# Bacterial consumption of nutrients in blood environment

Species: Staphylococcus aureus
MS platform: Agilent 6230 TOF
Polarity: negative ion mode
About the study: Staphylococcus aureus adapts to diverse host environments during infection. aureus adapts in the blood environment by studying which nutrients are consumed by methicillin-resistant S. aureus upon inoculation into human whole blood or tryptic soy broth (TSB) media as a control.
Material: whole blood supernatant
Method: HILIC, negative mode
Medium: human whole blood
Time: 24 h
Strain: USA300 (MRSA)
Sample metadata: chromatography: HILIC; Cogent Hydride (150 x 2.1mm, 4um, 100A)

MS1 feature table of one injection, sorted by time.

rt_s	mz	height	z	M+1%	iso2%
8	204.978	1.0e4	-	-	-
8	314.047	6.3e3	-	-	-
10	264.973	9.6e3	-	-	-
12	256.822	8.5e3	-	-	-
12	445.084	6.5e3	-	-	-
12	203.042	6.5e3	-	-	-
13	174.962	9.7e3	-	-	-
15	280.974	8.3e3	-	-	-
15	271.075	7.0e3	-	-	-
15	301.077	6.2e3	-	-	-
15	440.236	6.2e3	-	-	-
16	116.930	2.4e4	-	-	-
16	201.098	6.0e3	-	-	-
18	222.047	6.2e3	-	-	-
19	201.047	1.0e4	-	-	-
19	355.115	8.5e3	-	-	-
19	301.071	7.1e3	-	-	-
20	355.111	9.0e3	-	-	-
20	162.972	8.4e3	-	-	-
21	174.959	9.9e3	-	-	-
21	323.162	9.3e3	-	-	-
22	195.029	6.9e3	-	-	-
22	240.940	6.9e3	-	-	-
23	213.955	9.6e3	-	-	-
23	1037.998	7.9e3	-	-	-
23	236.953	7.8e3	-	-	-
23	173.038	6.6e3	-	-	-
23	245.986	6.4e3	-	-	-
24	61.443	6.0e3	-	-	-
26	193.934	8.7e3	-	-	-
27	295.127	7.9e3	-	-	-
27	171.012	7.5e3	-	-	-
27	317.036	6.9e3	-	-	-
27	180.030	6.2e3	-	-	-
28	251.084	8.4e3	-	-	-
29	353.208	1.1e4	-	-	-
29	203.966	9.3e3	-	-	-
30	353.210	9.6e3	-	-	-
30	111.866	9.1e3	-	-	-
30	329.155	7.0e3	-	-	-
30	499.148	6.2e3	-	-	-
32	176.955	9.7e3	-	-	-
32	317.030	7.4e3	-	-	-
33	309.151	1.1e4	-	-	-
33	283.134	8.5e3	-	-	-
33	291.996	6.7e3	-	-	-
34	214.927	1.7e4	-	-	-
34	174.965	9.7e3	-	-	-
34	236.957	6.9e3	-	-	-
35	292.905	6.2e3	-	-	-
36	355.112	9.3e3	-	-	-
36	224.039	6.4e3	-	-	-
37	176.945	1.0e4	-	-	-
37	395.134	9.7e3	-	-	-
38	1056.919	9.2e3	-	-	-
39	214.006	8.4e3	-	-	-
39	323.161	8.1e3	-	-	-
41	1038.006	9.0e3	-	-	-
42	723.533	3.1e4	1	46	18
42	535.179	1.2e4	-	-	-
42	260.939	1.1e4	-	-	-
42	751.564	1.1e4	-	-	-
42	365.969	7.4e3	-	-	-
42	224.526	5.9e3	-	-	-
43	498.928	3.3e4	-	-	-
43	218.996	3.2e4	-	-	-
43	344.977	2.6e4	-	-	-
43	348.954	2.2e4	-	-	-
43	373.939	2.0e4	-	-	-
43	508.155	2.0e4	-	-	-
43	606.999	1.8e4	-	-	-
43	353.090	1.6e4	-	-	-
43	562.213	1.6e4	-	-	-
43	516.170	1.5e4	-	-	-
43	1124.004	1.5e4	-	-	-
43	240.982	1.4e4	-	-	-
43	238.994	1.3e4	-	-	-
43	308.839	1.2e4	-	-	-
43	536.169	1.2e4	-	-	-
43	476.138	1.2e4	-	-	-
43	534.179	1.1e4	-	-	-
43	622.974	1.1e4	-	-	-
43	449.111	1.1e4	-	-	-
43	275.020	1.0e4	-	-	-
43	464.100	9.3e3	-	-	-
43	816.996	8.4e3	-	-	-
43	563.195	7.9e3	-	-	-
43	536.274	7.7e3	-	-	-
43	832.971	7.6e3	-	-	-
44	427.213	3.4e4	1	29	-
44	382.987	3.3e4	1	19	-
44	201.019	3.2e4	-	-	-
44	231.008	3.0e4	-	-	-
44	190.993	3.0e4	-	-	-
44	266.887	2.9e4	-	-	-
44	246.982	2.9e4	-	-	-
44	317.136	2.5e4	-	-	-
44	310.836	2.4e4	-	-	-
44	57.976	2.3e4	-	-	-
44	79.957	2.2e4	-	-	-
